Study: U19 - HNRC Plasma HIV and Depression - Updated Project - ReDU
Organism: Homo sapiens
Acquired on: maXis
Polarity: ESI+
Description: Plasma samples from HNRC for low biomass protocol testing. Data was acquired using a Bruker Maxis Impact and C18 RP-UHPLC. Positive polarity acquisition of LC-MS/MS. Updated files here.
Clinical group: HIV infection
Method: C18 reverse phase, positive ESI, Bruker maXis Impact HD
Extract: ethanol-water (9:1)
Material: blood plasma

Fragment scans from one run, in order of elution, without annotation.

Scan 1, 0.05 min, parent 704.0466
602.0243 0.11,
644.0089 1.00,
645.0129 0.10

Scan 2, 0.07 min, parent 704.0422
84.0791 0.05,
602.0211 0.14,
622.0283 0.06,
644.0104 1.00,
645.0073 0.06

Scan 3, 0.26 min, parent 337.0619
103.9823 0.05,
104.1053 0.02,
120.0036 0.02,
132.0026 0.49,
133.0069 0.02,
138.0523 0.14,
145.9810 0.03,
146.0192 0.36,
160.0335 0.08,
162.0523 0.04,
164.0281 0.07,
174.0130 0.03,
175.0451 0.20,
178.0084 0.21,
182.0427 0.06,
189.0601 0.07,
190.0072 0.03,
203.0417 0.05,
203.0771 0.34,
204.0242 0.61,
205.0277 0.03,
217.0561 0.10,
221.0177 0.08,
221.0494 0.09,
221.0863 0.06,
233.0506 0.23,
235.0654 0.10,
247.0669 0.06,
248.0688 0.02,
261.0455 0.12,
279.0562 0.58,
280.0587 0.06,
289.0605 0.03,
293.0737 0.04,
317.0552 0.02,
337.0616 1.00

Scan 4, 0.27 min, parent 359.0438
114.0651 0.08,
126.9750 0.17,
132.0041 0.32,
134.0195 0.07,
135.0023 0.09,
138.0498 0.05,
140.9852 0.04,
144.9852 0.06,
145.0091 0.04,
146.0177 0.29,
160.0338 0.09,
162.9992 0.05,
175.0448 0.09,
189.0601 0.09,
199.9894 0.42,
203.0739 0.06,
204.0239 0.32,
226.0080 0.09,
241.0210 0.07,
243.0325 0.06,
251.0358 0.05,
255.0314 0.21,
257.0492 0.23,
261.0443 0.04,
269.0490 1.00,
270.0493 0.14,
271.0579 0.05,
281.0343 0.06,
283.0258 0.05,
287.0602 0.04,
301.0382 0.54,
315.0496 0.13,
339.0457 0.06,
359.0441 0.78

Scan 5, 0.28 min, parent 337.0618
126.0302 0.02,
132.0034 0.10,
136.0756 0.04,
138.0533 0.04,
141.0412 0.07,
146.0186 0.08,
152.0085 0.05,
160.0340 0.02,
164.0298 0.03,
169.0357 1.00,
170.0365 0.10,
175.0437 0.06,
175.1190 0.04,
178.0061 0.03,
189.0595 0.02,
203.0770 0.08,
204.0251 0.14,
206.9868 0.02,
217.0559 0.02,
231.0579 0.03,
233.0529 0.03,
235.0661 0.02,
247.0700 0.03,
261.0448 0.02,
279.0568 0.11,
337.0611 0.17

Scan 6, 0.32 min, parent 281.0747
84.0440 0.03,
86.0602 0.03,
86.0969 0.03,
87.0281 0.03,
104.0534 0.16,
116.9946 0.03,
123.0476 0.03,
133.0316 0.11,
134.0355 0.03,
140.0009 0.07,
146.0210 0.03,
150.0574 0.19,
152.0321 1.00,
153.0355 0.10,
154.0486 0.06,
156.0727 0.02,
170.0434 0.09,
176.0234 0.03,
216.1223 0.13,
244.1188 0.03

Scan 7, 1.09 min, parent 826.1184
146.0608 0.02,
188.0706 0.35,
189.0731 0.03,
205.0969 0.14,
206.1009 0.02,
622.0289 1.00,
623.0328 0.14,
624.0307 0.02

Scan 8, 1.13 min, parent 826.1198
146.0611 0.03,
188.0707 0.32,
189.0723 0.04,
205.0976 0.16,
206.1010 0.02,
622.0288 1.00,
623.0302 0.14,
624.0342 0.03

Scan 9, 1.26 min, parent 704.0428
84.0805 0.06,
602.0211 0.09,
644.0120 1.00,
645.0127 0.18,
685.9767 0.12

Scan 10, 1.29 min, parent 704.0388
86.0971 0.04,
602.0311 0.06,
644.0109 1.00,
645.0172 0.15

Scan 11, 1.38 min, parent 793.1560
137.0953 0.02,
154.1225 0.14,
172.1332 1.00,
173.1366 0.11

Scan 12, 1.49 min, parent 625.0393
393.9713 0.03,
455.9880 0.02,
475.9946 0.03,
477.9883 0.05,
540.0060 0.12,
558.0172 0.04,
622.0287 1.00,
623.0314 0.20

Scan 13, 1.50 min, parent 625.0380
393.9710 0.03,
455.9888 0.02,
475.9940 0.03,
477.9890 0.05,
540.0064 0.12,
558.0171 0.04,
622.0291 1.00,
623.0316 0.20

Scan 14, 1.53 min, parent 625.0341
393.9704 0.03,
455.9869 0.03,
475.9951 0.03,
477.9891 0.05,
540.0063 0.12,
558.0168 0.04,
622.0287 1.00,
623.0319 0.20

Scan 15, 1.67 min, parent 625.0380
393.9716 0.03,
475.9928 0.02,
477.9896 0.04,
540.0067 0.12,
558.0165 0.04,
622.0287 1.00,
623.0314 0.19

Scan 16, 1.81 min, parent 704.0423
602.0155 0.12,
603.0184 0.07,
644.0103 1.00,
645.0136 0.13,
646.0089 0.04

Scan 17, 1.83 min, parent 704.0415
84.0823 0.05,
602.0222 0.14,
644.0078 1.00,
645.0171 0.24

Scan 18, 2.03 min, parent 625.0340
393.9708 0.02,
455.9876 0.02,
475.9933 0.03,
477.9899 0.05,
540.0065 0.13,
558.0173 0.04,
622.0287 1.00,
623.0316 0.19

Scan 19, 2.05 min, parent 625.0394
393.9709 0.03,
455.9882 0.02,
475.9952 0.03,
477.9897 0.05,
540.0070 0.13,
558.0164 0.04,
622.0285 1.00,
623.0316 0.19

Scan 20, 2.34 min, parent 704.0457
602.0198 0.16,
622.0347 0.09,
644.0106 1.00,
645.0123 0.15

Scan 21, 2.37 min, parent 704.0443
84.0822 0.04,
232.9925 0.04,
309.0789 0.04,
602.0117 0.06,
622.0248 0.05,
644.0119 1.00,
645.0156 0.15,
685.9789 0.06

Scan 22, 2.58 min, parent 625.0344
393.9714 0.03,
455.9867 0.02,
475.9938 0.03,
477.9893 0.04,
540.0059 0.13,
558.0173 0.04,
622.0286 1.00,
623.0314 0.18

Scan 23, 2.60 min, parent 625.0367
393.9716 0.03,
455.9880 0.02,
475.9930 0.03,
477.9892 0.05,
540.0062 0.12,
558.0161 0.04,
622.0285 1.00,
623.0312 0.19

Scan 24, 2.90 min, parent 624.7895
393.9718 0.03,
455.9877 0.02,
475.9954 0.02,
477.9895 0.04,
540.0070 0.11,
558.0175 0.03,
622.0287 1.00,
623.0317 0.18

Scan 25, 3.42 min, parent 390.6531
110.0700 0.84,
130.0653 1.00,
331.9551 0.46,
361.2011 0.47

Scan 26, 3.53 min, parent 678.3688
86.0961 0.04,
112.0845 0.04,
155.1169 0.08,
173.1280 1.00,
174.1315 0.09,
175.1198 0.05,
183.1138 0.05,
197.1262 0.04,
201.1239 0.32,
202.1263 0.04,
212.1439 0.06,
215.1381 0.06,
227.1306 0.04,
240.1297 0.15,
244.1264 0.05,
257.1291 0.05,
258.1462 0.10,
301.1582 0.04,
304.1597 0.12,
327.1695 0.14,
328.1664 0.04,
329.1828 0.10,
340.2042 0.05,
341.1774 0.04,
345.1797 0.05,
346.1755 0.04,
350.1828 0.04,
398.1663 0.04,
422.2503 0.04,
430.2713 0.05,
432.2206 0.05,
468.2587 0.06,
622.0345 0.07,
625.3430 0.04,
642.3561 0.37,
643.3611 0.13

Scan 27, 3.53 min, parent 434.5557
102.0565 0.43,
110.0736 0.32,
120.0797 0.39,
136.0744 0.69,
155.0819 0.59,
175.0695 0.41,
175.1203 0.41,
193.0814 0.80,
225.0988 0.58,
239.1170 0.85,
265.1693 0.43,
287.1545 1.00,
296.1335 0.60,
304.1741 0.56,
352.2001 0.35

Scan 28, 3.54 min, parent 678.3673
86.0953 0.05,
101.0730 0.07,
129.0978 0.05,
145.0636 0.05,
157.1332 0.07,
173.1280 1.00,
174.1312 0.13,
175.1203 0.12,
183.1537 0.08,
201.1214 0.29,
240.1381 0.07,
241.1430 0.05,
257.1239 0.06,
258.1477 0.15,
304.1631 0.06,
321.6807 0.09,
327.1785 0.06,
432.2195 0.06,
440.2484 0.05,
458.2576 0.06,
622.0273 0.17,
625.3287 0.08,
642.3550 0.27,
643.3598 0.05,
644.3679 0.08

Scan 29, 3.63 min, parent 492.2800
70.0665 0.26,
86.0957 0.22,
133.0948 0.05,
142.0959 0.09,
157.1323 0.14,
158.0933 0.09,
158.1366 0.07,
169.0923 0.06,
175.1200 0.29,
183.1489 0.45,
184.1464 0.05,
185.1275 0.09,
187.1074 0.07,
211.1475 0.14,
239.1490 0.06,
245.0775 0.07,
257.1578 0.14,
274.1883 1.00,
275.1924 0.09,
316.1113 0.09,
372.1891 0.09,
389.2143 0.08,
390.2130 0.05,
400.2177 0.12,
412.2203 0.05

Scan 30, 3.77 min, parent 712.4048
141.1044 0.03,
169.0981 0.06,
175.1208 0.05,
183.1489 0.15,
282.1794 0.08,
357.7234 0.24,
358.2242 0.12,
359.2190 0.04,
415.2318 0.06,
440.9128 0.03,
459.2677 0.06,
611.8297 0.08,
620.3367 0.10,
620.8431 0.07,
655.8583 0.08,
697.4139 0.05,
712.4044 1.00

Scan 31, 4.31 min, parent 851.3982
86.0960 0.11,
104.0535 0.21,
175.1198 0.09,
187.1452 0.52,
188.1492 0.10,
212.1039 0.19,
213.0856 0.08,
215.1408 0.79,
243.1299 0.07,
343.1422 0.14,
344.1807 1.00,
345.1865 0.15,
356.1562 0.08,
429.2688 0.14,
453.1715 0.07,
454.1631 0.11,
456.2216 0.08,
457.2664 0.21,
458.2706 0.07,
471.1838 0.66,
472.1823 0.20,
524.2764 0.08,
545.2073 0.10,
576.7621 0.11,
585.2649 0.51,
585.7653 0.41,
586.2713 0.30,
586.7679 0.08,
635.2908 0.07,
642.3019 0.08,
682.2775 0.20,
683.2776 0.14,
785.3934 0.17,
786.3880 0.09,
813.3177 0.26,
814.3253 0.11

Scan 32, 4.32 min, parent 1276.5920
175.1219 0.10,
187.1460 0.18,
197.1349 0.05,
215.1386 0.37,
243.1335 0.06,
269.1223 0.07,
343.1409 0.06,
344.1823 1.00,
345.1848 0.22,
356.1587 0.06,
429.2713 0.06,
453.1778 0.05,
457.2674 0.24,
458.2713 0.06,
471.1835 0.24,
472.1872 0.12,
524.2814 0.06,
785.3829 0.07,
812.4133 0.05,
926.4117 0.06,
927.4393 0.08,
928.4674 0.07,
958.4499 0.07,
1047.9595 0.26,
1048.4626 0.37,
1048.9657 0.20,
1049.4667 0.16,
1049.9431 0.05,
1104.9926 0.07,
1105.5107 0.06,
1169.5195 0.56,
1170.5221 0.37,
1171.5426 0.08,
1267.5886 0.06,
1269.5753 0.06,
1276.5863 0.45

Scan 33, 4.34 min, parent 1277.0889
175.1208 0.12,
187.1447 0.21,
215.1384 0.29,
243.1372 0.04,
344.1818 1.00,
345.1819 0.20,
346.1834 0.04,
429.2736 0.11,
439.2672 0.05,
457.2707 0.31,
458.2692 0.10,
471.1861 0.22,
472.1727 0.08,
524.2802 0.06,
699.3051 0.05,
726.3718 0.05,
796.3093 0.04,
909.4012 0.04,
910.4023 0.05,
926.3982 0.05,
927.3779 0.09,
927.4323 0.06,
957.4275 0.07,
958.4461 0.04,
1047.9695 0.13,
1048.4635 0.27,
1048.9619 0.20,
1049.4603 0.21,
1049.9692 0.06,
1105.0009 0.05,
1169.5254 0.34,
1170.5170 0.32,
1171.5424 0.16,
1172.5168 0.08,
1268.0902 0.08,
1277.0872 0.35

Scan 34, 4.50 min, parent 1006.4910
86.0981 0.22,
110.0717 0.24,
155.0820 0.11,
263.1403 0.71,
264.1414 0.13,
310.1376 0.09,
333.0599 0.11,
367.1599 0.13,
367.2370 0.29,
372.1724 0.11,
395.2311 0.25,
396.2304 0.10,
400.1984 0.27,
401.2005 0.08,
409.2049 0.12,
418.2133 0.17,
419.2118 0.08,
464.2146 0.30,
527.7485 0.14,
549.3022 0.15,
563.2836 0.16,
663.8086 0.08,
677.8105 0.17,
678.3167 0.14,
731.8435 0.44,
732.3364 0.19,
732.8447 0.14,
792.3427 0.09,
808.8775 1.00,
809.3758 0.84,
809.8773 0.39,
810.3922 0.18,
842.3949 0.11,
874.9341 0.11,
875.4292 0.16,
1006.4888 0.94

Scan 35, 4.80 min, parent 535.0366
120.0797 0.04,
144.0829 0.10,
188.0740 0.33,
201.9591 0.06,
259.9757 0.05,
278.9893 0.04,
293.9584 0.10,
294.9497 0.08,
300.9919 0.05,
301.9845 0.23,
302.9887 1.00,
303.9906 0.16,
304.9800 0.04,
314.9893 0.04,
319.9901 0.04,
347.9662 0.07,
348.9765 0.67,
349.9774 0.10,
350.9745 0.06,
535.0376 0.08

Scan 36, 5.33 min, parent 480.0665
303.9879 0.02,
304.0350 1.00,
305.0377 0.13,
306.0336 0.31,
307.0391 0.06

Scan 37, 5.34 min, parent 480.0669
304.0356 1.00,
305.0355 0.10,
306.0327 0.26,
307.0347 0.04

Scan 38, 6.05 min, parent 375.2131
115.0058 0.13,
208.1453 0.47,
209.1308 0.53,
210.1298 0.18,
218.1293 0.14,
262.2593 0.15,
275.1783 0.25,
292.2014 1.00,
293.1885 0.42,
294.1958 0.12,
302.1865 0.97,
303.1885 0.19,
358.2488 0.17,
373.2041 0.14,
375.2155 0.31

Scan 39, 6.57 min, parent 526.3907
135.1195 0.04,
480.3905 0.04,
526.3886 1.00

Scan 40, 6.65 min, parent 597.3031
95.0869 0.04,
98.9849 0.03,
105.0710 0.02,
109.0271 0.05,
121.0987 0.04,
123.1159 0.04,
133.1010 0.03,
149.1324 0.04,
151.1486 0.02,
155.0107 0.12,
161.1324 0.05,
245.2245 0.03,
263.2357 0.08,
264.2335 0.03,
335.0790 0.04,
337.2737 1.00,
338.2777 0.33,
357.0023 0.02
